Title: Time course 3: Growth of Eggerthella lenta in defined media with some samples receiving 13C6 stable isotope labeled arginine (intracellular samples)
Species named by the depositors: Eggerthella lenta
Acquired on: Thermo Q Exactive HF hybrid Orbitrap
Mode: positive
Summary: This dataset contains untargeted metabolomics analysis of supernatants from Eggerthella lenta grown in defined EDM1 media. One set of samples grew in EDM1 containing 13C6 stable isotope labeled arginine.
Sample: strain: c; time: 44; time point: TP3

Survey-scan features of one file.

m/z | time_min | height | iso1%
97.0761 | 1.27 | 7.9e4 | -
197.1666 | 1.27 | 7.8e4 | -
99.9481 | 1.27 | 6.9e4 | -
119.9753 | 1.27 | 6.3e4 | -
84.0445 | 1.27 | 6.0e4 | -
113.0710 | 1.27 | 5.8e4 | -
193.1699 | 1.28 | 3.7e5 | -
214.0672 | 1.28 | 2.4e5 | -
168.1578 | 1.28 | 2.4e5 | -
214.1155 | 1.28 | 1.5e5 | -
155.1069 | 1.28 | 6.7e4 | -
114.0866 | 1.29 | 3.7e5 | -
272.2224 | 1.29 | 2.4e5 | -
144.9762 | 1.29 | 2.2e5 | -
788.5366 | 1.29 | 9.3e4 | -
170.1736 | 1.29 | 5.9e4 | -
214.0315 | 1.30 | 3.6e5 | -
200.0742 | 1.30 | 6.2e4 | -
211.1804 | 1.30 | 1.0e5 | -
114.0875 | 1.31 | 4.7e5 | -
198.1768 | 1.31 | 3.4e5 | -
146.9740 | 1.31 | 1.3e5 | -
258.2066 | 1.31 | 1.2e5 | -
196.1884 | 1.31 | 1.0e5 | -
159.1493 | 1.31 | 8.1e4 | -
167.0896 | 1.31 | 7.4e4 | -
90.0914 | 1.31 | 6.4e4 | -
99.0999 | 1.32 | 7.3e4 | -
232.1133 | 1.32 | 6.2e4 | -
214.0362 | 1.33 | 1.9e5 | -
248.9778 | 1.33 | 1.7e5 | -
215.1051 | 1.33 | 1.6e5 | -
330.3006 | 1.33 | 1.5e5 | -
195.9936 | 1.33 | 1.4e5 | -
254.9686 | 1.33 | 1.1e5 | -
213.1970 | 1.33 | 9.1e4 | -
327.1739 | 1.33 | 7.7e4 | -
90.5071 | 1.33 | 7.1e4 | -
110.0603 | 1.33 | 5.5e4 | -
395.9056 | 1.33 | 4.3e4 | -
339.1370 | 1.34 | 5.2e5 | -
355.8766 | 1.34 | 3.9e5 | -
464.8910 | 1.34 | 3.1e5 | -
182.9950 | 1.34 | 3.0e5 | -
209.9459 | 1.34 | 2.9e5 | -
74.0989 | 1.34 | 2.8e5 | -
96.0808 | 1.34 | 2.8e5 | -
291.9994 | 1.34 | 2.7e5 | -
208.1699 | 1.34 | 2.5e5 | -
180.1749 | 1.34 | 2.4e5 | -
196.1802 | 1.34 | 2.0e5 | -
211.1996 | 1.34 | 1.7e5 | -
115.9595 | 1.34 | 1.5e5 | -
373.8871 | 1.34 | 1.5e5 | -
394.9078 | 1.34 | 1.4e5 | -
501.8068 | 1.34 | 1.4e5 | -
61.0477 | 1.34 | 1.3e5 | -
156.9861 | 1.34 | 1.3e5 | -
293.9998 | 1.34 | 1.2e5 | -
154.1592 | 1.34 | 9.2e4 | -
217.0979 | 1.34 | 7.5e4 | -
99.9690 | 1.34 | 7.3e4 | -
91.0543 | 1.34 | 7.1e4 | -
60.0446 | 1.35 | 4.3e5 | -
120.0656 | 1.35 | 1.8e5 | -
135.1144 | 1.35 | 1.4e5 | -
74.1080 | 1.35 | 1.3e5 | -
144.0656 | 1.35 | 9.5e4 | -
214.0462 | 1.35 | 6.2e4 | -
74.0855 | 1.35 | 5.7e4 | -
111.0555 | 1.35 | 5.6e4 | -
228.0082 | 1.35 | 5.4e4 | -
114.4345 | 1.36 | 7.0e4 | -
233.1222 | 1.36 | 6.2e4 | -
249.1697 | 1.37 | 1.6e5 | -
84.0445 | 1.37 | 4.9e4 | -
275.2332 | 1.38 | 4.9e5 | -
223.1443 | 1.38 | 3.2e5 | -
114.0843 | 1.38 | 2.2e5 | -
182.9692 | 1.38 | 1.0e5 | -
184.1696 | 1.38 | 6.1e4 | -
182.1178 | 1.39 | 4.4e5 | 16
117.1104 | 1.39 | 6.6e4 | -
128.9631 | 1.39 | 5.0e4 | -
218.0912 | 1.39 | 4.5e4 | -
190.1230 | 1.39 | 5.8e4 | -
119.0714 | 1.39 | 5.5e4 | -
214.0638 | 1.40 | 1.5e5 | -
133.9270 | 1.40 | 5.8e4 | -
136.0216 | 1.40 | 5.0e4 | -
183.9841 | 1.41 | 1.6e5 | -
170.1541 | 1.41 | 9.4e4 | -
220.1703 | 1.41 | 7.6e4 | -
304.9022 | 1.41 | 6.8e4 | -
188.1286 | 1.41 | 4.6e4 | -
82.2277 | 1.41 | 3.4e4 | -
261.2175 | 1.42 | 2.7e5 | -
141.9669 | 1.42 | 2.4e5 | -
325.2488 | 1.42 | 1.9e5 | -
200.9723 | 1.42 | 1.5e5 | -
99.9691 | 1.42 | 9.0e4 | -
98.0137 | 1.42 | 5.5e4 | -
180.1499 | 1.42 | 4.4e4 | -
394.3525 | 1.42 | 3.7e4 | -
284.0582 | 1.43 | 2.5e5 | -
214.9719 | 1.43 | 1.8e5 | -
408.7876 | 1.43 | 1.2e5 | -
141.4843 | 1.43 | 5.0e4 | -
142.4350 | 1.43 | 4.3e4 | -
214.1087 | 1.44 | 3.8e5 | -
209.1382 | 1.44 | 2.3e5 | -
224.9884 | 1.44 | 1.2e5 | -
141.9690 | 1.44 | 1.2e5 | -
103.1311 | 1.44 | 1.1e5 | -
407.8240 | 1.44 | 8.2e4 | -
285.2901 | 1.44 | 8.0e4 | -
273.2982 | 1.44 | 7.8e4 | -
449.8143 | 1.44 | 7.6e4 | -
113.0710 | 1.44 | 6.3e4 | -
194.1180 | 1.44 | 6.2e4 | -
316.7972 | 1.44 | 6.2e4 | -
390.7974 | 1.44 | 5.8e4 | -
199.0010 | 1.44 | 5.4e4 | -
187.1518 | 1.44 | 5.2e4 | -
223.0543 | 1.44 | 4.9e4 | -
114.9352 | 1.44 | 4.7e4 | -
161.9734 | 1.44 | 3.9e4 | -
174.0551 | 1.45 | 4.8e5 | -
138.0915 | 1.45 | 2.1e5 | -
108.5176 | 1.45 | 8.6e4 | -
121.0397 | 1.45 | 6.2e4 | -
245.8653 | 1.45 | 5.5e4 | -
505.7497 | 1.45 | 4.4e4 | -
182.0220 | 1.45 | 4.3e4 | -
96.0445 | 1.46 | 5.0e5 | -
182.9764 | 1.46 | 2.9e5 | -
153.1387 | 1.46 | 8.7e4 | -
97.9650 | 1.46 | 8.4e4 | -
157.1701 | 1.46 | 7.8e4 | -
146.9736 | 1.46 | 7.5e4 | -
210.1707 | 1.46 | 7.0e4 | -
188.1479 | 1.46 | 6.7e4 | -
214.0491 | 1.46 | 6.6e4 | -
90.5070 | 1.46 | 5.3e4 | -
90.0914 | 1.46 | 4.5e4 | -
160.1333 | 1.47 | 1.4e5 | -
99.0137 | 1.47 | 9.6e4 | -
99.9691 | 1.47 | 9.3e4 | -
165.1125 | 1.47 | 8.0e4 | -
298.8930 | 1.47 | 5.5e4 | -
99.0554 | 1.47 | 5.3e4 | -
215.1506 | 1.47 | 4.1e4 | -
105.0700 | 1.47 | 3.9e4 | -
97.9325 | 1.47 | 3.9e4 | -
196.1799 | 1.48 | 2.3e5 | -
144.9768 | 1.48 | 1.4e5 | -
357.3475 | 1.48 | 7.2e4 | -
127.1230 | 1.48 | 6.0e4 | -
276.8972 | 1.48 | 5.2e4 | -
141.1024 | 1.48 | 5.2e4 | -
181.0150 | 1.48 | 5.0e4 | -
438.3789 | 1.48 | 4.8e4 | -
184.1335 | 1.49 | 4.0e5 | 13
202.1436 | 1.49 | 2.3e5 | -
115.9642 | 1.49 | 1.6e5 | -
183.0325 | 1.49 | 6.8e4 | -
122.9641 | 1.49 | 3.9e4 | -
214.1490 | 1.49 | 3.2e5 | -
183.9849 | 1.49 | 1.6e5 | -
229.1998 | 1.49 | 5.9e4 | -
214.2051 | 1.49 | 5.1e4 | -
143.0897 | 1.50 | 4.7e4 | -
173.1284 | 1.50 | 4.3e4 | -
151.1314 | 1.50 | 4.0e4 | -
214.1223 | 1.52 | 8.2e4 | -
197.1674 | 1.52 | 7.5e4 | -
99.0917 | 1.52 | 4.7e4 | -
214.0704 | 1.52 | 3.8e5 | -
214.1123 | 1.52 | 3.6e5 | -
272.2949 | 1.52 | 3.5e5 | -
141.9534 | 1.52 | 3.3e5 | -
198.1769 | 1.52 | 2.7e5 | -
97.0397 | 1.52 | 1.1e5 | -
182.9698 | 1.52 | 1.0e5 | -
198.1959 | 1.52 | 9.3e4 | -
99.0134 | 1.52 | 8.5e4 | -
309.8953 | 1.53 | 6.7e4 | -
390.8377 | 1.53 | 4.1e4 | -
258.1703 | 1.54 | 6.0e4 | -
437.1782 | 1.54 | 4.5e4 | -
145.0974 | 1.54 | 4.0e4 | -
540.7247 | 1.54 | 3.8e4 | -
103.0867 | 1.54 | 3.5e4 | -
115.0867 | 1.55 | 2.7e5 | -
302.2693 | 1.55 | 2.5e5 | -
214.1156 | 1.55 | 1.9e5 | -
154.9670 | 1.55 | 1.3e5 | -
136.0758 | 1.55 | 7.3e4 | -
117.9596 | 1.55 | 6.9e4 | -
194.1180 | 1.55 | 6.3e4 | -
90.5071 | 1.55 | 6.2e4 | -
314.2172 | 1.55 | 6.1e4 | -
127.9754 | 1.55 | 5.3e4 | -
111.0554 | 1.55 | 5.3e4 | -
143.1179 | 1.55 | 5.0e4 | -
170.1289 | 1.55 | 3.7e4 | -
70.0652 | 1.56 | 3.4e5 | -
304.8918 | 1.56 | 9.4e4 | -
140.9667 | 1.56 | 7.0e4 | -
197.1688 | 1.56 | 6.4e4 | -
156.1021 | 1.57 | 5.7e4 | -
131.1626 | 1.57 | 5.1e4 | -
145.1054 | 1.57 | 4.8e4 | -
141.9526 | 1.58 | 3.0e5 | -
104.0706 | 1.58 | 7.9e4 | -
177.9800 | 1.58 | 6.4e4 | -
76.0394 | 1.58 | 6.1e4 | -
337.1209 | 1.58 | 4.7e4 | -
214.0345 | 1.59 | 3.0e5 | -
74.0853 | 1.59 | 1.0e5 | -
143.1262 | 1.59 | 6.2e4 | -
186.1684 | 1.59 | 5.5e4 | -
99.0554 | 1.59 | 5.1e4 | -
223.0543 | 1.59 | 4.2e4 | -
303.2726 | 1.59 | 3.9e4 | -
124.1122 | 1.60 | 3.9e5 | -
214.1454 | 1.60 | 3.2e5 | -
283.0743 | 1.60 | 2.1e5 | -
152.1071 | 1.60 | 1.6e5 | -
326.3783 | 1.60 | 1.4e5 | -
215.1051 | 1.60 | 1.3e5 | -
153.0911 | 1.60 | 1.2e5 | -
141.9897 | 1.60 | 1.0e5 | -
107.0855 | 1.60 | 8.9e4 | -
99.0135 | 1.60 | 8.8e4 | -
214.9769 | 1.60 | 8.4e4 | -
213.2079 | 1.60 | 7.4e4 | -
125.0962 | 1.60 | 6.9e4 | -
184.5398 | 1.60 | 6.5e4 | -
234.1152 | 1.60 | 6.1e4 | -
132.1148 | 1.60 | 5.7e4 | -
293.8826 | 1.60 | 5.5e4 | -
90.0915 | 1.60 | 5.4e4 | -
71.9722 | 1.60 | 4.7e4 | -
143.0898 | 1.60 | 4.6e4 | -
159.0267 | 1.60 | 4.6e4 | -
79.0213 | 1.61 | 3.4e5 | -
264.2440 | 1.61 | 3.8e4 | -
313.9058 | 1.61 | 4.1e4 | -
298.3471 | 1.63 | 3.5e5 | -
99.0137 | 1.63 | 7.8e4 | -
97.9650 | 1.63 | 5.6e4 | -
354.9323 | 1.64 | 1.3e5 | -
144.9926 | 1.64 | 5.9e4 | -
240.1809 | 1.65 | 5.5e5 | 17
198.1768 | 1.65 | 2.3e5 | -
182.9699 | 1.65 | 9.5e4 | -
89.0710 | 1.65 | 6.5e4 | -
196.2204 | 1.65 | 6.4e4 | -
277.8603 | 1.65 | 4.4e4 | -
241.2281 | 1.65 | 4.1e4 | -
168.9198 | 1.65 | 3.6e4 | -
270.3159 | 1.65 | 4.1e5 | -
212.1493 | 1.65 | 3.2e5 | -
89.0598 | 1.65 | 2.5e5 | -
229.1997 | 1.65 | 5.5e4 | -
141.9535 | 1.66 | 2.7e5 | -
182.9760 | 1.66 | 2.5e5 | -
182.9777 | 1.66 | 2.4e5 | -
196.1614 | 1.66 | 1.9e5 | -
214.9724 | 1.66 | 1.5e5 | -
133.0861 | 1.66 | 1.4e5 | -
213.2127 | 1.66 | 1.4e5 | -
182.9386 | 1.66 | 8.5e4 | -
200.1279 | 1.66 | 7.6e4 | -
94.0652 | 1.66 | 7.4e4 | -
97.9651 | 1.66 | 7.1e4 | -
141.9996 | 1.66 | 5.9e4 | -
258.8859 | 1.66 | 5.8e4 | -
161.9735 | 1.66 | 5.4e4 | -
178.9906 | 1.66 | 4.7e4 | -
390.7976 | 1.66 | 4.7e4 | -
171.1855 | 1.66 | 4.5e4 | -
183.9621 | 1.66 | 4.2e4 | -
332.3314 | 1.67 | 3.5e5 | -
140.9667 | 1.67 | 7.5e4 | -
173.0788 | 1.67 | 6.1e4 | -
168.1233 | 1.68 | 5.1e5 | -
197.1676 | 1.68 | 8.8e4 | -
110.0602 | 1.68 | 7.7e4 | -
196.1555 | 1.69 | 4.7e5 | -
184.0967 | 1.69 | 1.9e5 | -
198.1956 | 1.69 | 8.1e4 | -
97.9726 | 1.69 | 6.6e4 | -
337.1215 | 1.69 | 5.4e4 | -
438.3789 | 1.69 | 4.8e4 | -
285.2899 | 1.69 | 4.4e4 | -
75.1027 | 1.69 | 3.9e4 | -
126.1027 | 1.69 | 3.7e4 | -
214.1089 | 1.70 | 4.1e5 | -
332.3162 | 1.70 | 3.7e5 | 23
214.0670 | 1.70 | 3.1e5 | -
284.2070 | 1.70 | 1.5e5 | -
141.9695 | 1.70 | 1.2e5 | -
99.9692 | 1.70 | 9.5e4 | -
124.0758 | 1.70 | 9.4e4 | -
182.9408 | 1.70 | 8.9e4 | -
261.9804 | 1.70 | 6.5e4 | -
119.9753 | 1.70 | 6.0e4 | -
213.9753 | 1.70 | 5.3e4 | -
206.0668 | 1.70 | 4.4e4 | -
182.1539 | 1.70 | 4.3e4 | -
170.1289 | 1.70 | 4.1e4 | -
145.9893 | 1.70 | 3.9e4 | -
214.0327 | 1.71 | 3.5e5 | -
141.9277 | 1.71 | 1.0e5 | -
196.1880 | 1.71 | 7.6e4 | -
144.9626 | 1.71 | 7.2e4 | -
141.9524 | 1.72 | 3.3e5 | -
144.9758 | 1.72 | 1.5e5 | -
123.0554 | 1.72 | 1.2e5 | -
232.1912 | 1.72 | 9.0e4 | -
221.9938 | 1.72 | 8.0e4 | -
331.9166 | 1.72 | 8.0e4 | -
209.9459 | 1.72 | 6.4e4 | -
651.6802 | 1.72 | 5.7e4 | -
141.1024 | 1.72 | 5.6e4 | -
536.7272 | 1.72 | 4.8e4 | -
71.9722 | 1.72 | 4.7e4 | -
141.9875 | 1.72 | 4.5e4 | -
223.0544 | 1.72 | 4.4e4 | -
328.2336 | 1.72 | 4.3e4 | -
218.0912 | 1.72 | 4.0e4 | -
219.0483 | 1.72 | 3.9e4 | -
121.0396 | 1.73 | 4.7e5 | -
198.1768 | 1.73 | 2.9e5 | -
214.1490 | 1.73 | 2.8e5 | -
284.3317 | 1.73 | 1.6e5 | -
183.1497 | 1.73 | 1.6e5 | -
214.1195 | 1.73 | 1.2e5 | -
140.9668 | 1.73 | 8.6e4 | -
183.0317 | 1.73 | 8.5e4 | -
198.1954 | 1.73 | 8.0e4 | -
141.9994 | 1.73 | 5.9e4 | -
133.9270 | 1.73 | 5.8e4 | -
232.1132 | 1.73 | 5.5e4 | -
187.0169 | 1.73 | 4.7e4 | -
84.0445 | 1.73 | 4.5e4 | -
96.9610 | 1.74 | 1.8e5 | -
214.0356 | 1.74 | 1.7e5 | -
183.9845 | 1.74 | 1.2e5 | -
128.1071 | 1.74 | 9.2e4 | -
109.0224 | 1.74 | 6.3e4 | -
183.0022 | 1.74 | 5.6e4 | -
156.1021 | 1.75 | 2.1e5 | -
174.1127 | 1.75 | 1.4e5 | -
99.0137 | 1.75 | 9.9e4 | -
214.1266 | 1.75 | 7.7e4 | -
173.1282 | 1.75 | 3.6e4 | -
93.0448 | 1.76 | 9.2e4 | -
241.9987 | 1.76 | 8.6e4 | -
90.0914 | 1.76 | 3.8e4 | -
214.0674 | 1.77 | 2.0e5 | -
215.1052 | 1.77 | 1.1e5 | -
139.9927 | 1.77 | 3.5e4 | -
146.0601 | 1.78 | 4.0e5 | 8
283.1753 | 1.78 | 3.2e5 | -
214.1121 | 1.78 | 2.5e5 | -
298.1342 | 1.78 | 5.7e4 | -
99.0135 | 1.79 | 5.4e4 | -
181.0150 | 1.80 | 4.1e4 | -
159.1129 | 1.81 | 2.3e5 | -
99.0917 | 1.81 | 8.2e4 | -
110.5218 | 1.81 | 6.1e4 | -
355.9328 | 1.81 | 4.9e4 | -
105.0699 | 1.81 | 3.5e4 | -
344.2281 | 1.82 | 5.2e5 | 13
214.0636 | 1.82 | 1.3e5 | -
226.0123 | 1.82 | 1.3e5 | -
141.9277 | 1.82 | 9.6e4 | -
99.9692 | 1.82 | 9.0e4 | -
198.1958 | 1.82 | 9.0e4 | -
214.0500 | 1.82 | 8.6e4 | -
155.1544 | 1.82 | 6.4e4 | -
136.0217 | 1.82 | 6.2e4 | -
357.8236 | 1.82 | 5.5e4 | -
187.0168 | 1.82 | 5.5e4 | -
182.0220 | 1.82 | 4.4e4 | -
494.8123 | 1.82 | 4.1e4 | -
327.2019 | 1.82 | 3.7e4 | -
437.7965 | 1.82 | 3.6e4 | -
142.9852 | 1.82 | 3.6e4 | -
221.0112 | 1.83 | 6.0e4 | -
209.9459 | 1.83 | 5.6e4 | -
182.9698 | 1.84 | 8.8e4 | -
196.2181 | 1.84 | 5.6e4 | -
144.9924 | 1.84 | 5.5e4 | -
144.9714 | 1.84 | 5.3e4 | -
167.0896 | 1.85 | 5.2e4 | -
94.0652 | 1.86 | 5.1e4 | -
